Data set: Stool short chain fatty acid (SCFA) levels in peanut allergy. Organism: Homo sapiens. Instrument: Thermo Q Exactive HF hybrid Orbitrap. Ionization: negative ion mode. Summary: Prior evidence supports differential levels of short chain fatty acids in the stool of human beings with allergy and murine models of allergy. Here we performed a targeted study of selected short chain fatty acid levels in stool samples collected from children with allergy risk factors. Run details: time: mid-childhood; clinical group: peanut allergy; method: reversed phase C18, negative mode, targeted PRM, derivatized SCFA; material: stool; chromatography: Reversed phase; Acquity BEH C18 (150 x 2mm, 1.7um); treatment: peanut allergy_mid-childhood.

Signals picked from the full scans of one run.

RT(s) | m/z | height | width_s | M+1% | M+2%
322 | 154.8975 | 7.5e3 | 24 | - | -
322 | 239.8869 | 6.4e3 | 18 | - | -
322 | 355.8935 | 6.9e3 | 2 | - | -
322 | 175.1159 | 7.0e3 | 2 | - | -
323 | 186.9136 | 9.2e3 | 15 | - | -
323 | 273.9232 | 7.2e3 | 12 | - | -
323 | 218.8663 | 7.1e3 | 18 | - | -
323 | 153.0159 | 6.4e3 | 10 | - | -
323 | 252.8833 | 5.9e3 | 3 | - | -
323 | 290.0532 | 9.5e3 | 3 | - | -
323 | 174.8281 | 9.4e3 | 5 | - | -
323 | 277.9366 | 7.1e3 | 4 | - | -
323 | 182.8960 | 7.1e3 | 17 | - | -
323 | 301.9343 | 6.7e3 | 12 | - | -
323 | 261.8133 | 6.2e3 | 5 | - | -
324 | 207.0081 | 6.7e3 | 3 | - | -
324 | 156.9244 | 6.5e3 | 5 | - | -
324 | 182.9878 | 6.1e3 | 4 | - | -
324 | 207.8773 | 1.3e4 | 5 | - | -
324 | 185.0812 | 6.3e3 | 20 | - | -
324 | 174.9140 | 9.5e3 | 11 | - | -
324 | 312.9085 | 7.1e3 | 5 | - | -
325 | 344.8219 | 7.8e3 | 13 | - | -
325 | 266.8507 | 7.4e3 | 17 | - | -
325 | 222.8989 | 7.3e3 | 11 | - | -
325 | 289.9368 | 6.7e3 | 21 | - | -
325 | 239.1286 | 7.2e3 | 7 | - | -
325 | 172.8312 | 7.5e3 | 32 | - | -
325 | 327.8593 | 6.9e3 | 6 | - | -
325 | 227.9011 | 6.6e3 | 7 | - | -
325 | 319.8875 | 5.9e3 | 4 | - | -
326 | 228.9026 | 7.3e3 | 12 | - | -
326 | 288.9365 | 7.4e3 | 16 | - | -
326 | 174.8281 | 6.4e3 | 5 | - | -
326 | 353.8566 | 7.5e3 | 6 | - | -
326 | 166.8937 | 7.4e3 | 17 | - | -
327 | 322.9561 | 1.2e4 | 3 | - | -
327 | 254.8920 | 7.1e3 | 15 | - | -
327 | 202.9968 | 6.5e3 | 5 | - | -
328 | 292.0552 | 2.5e4 | 3 | - | -
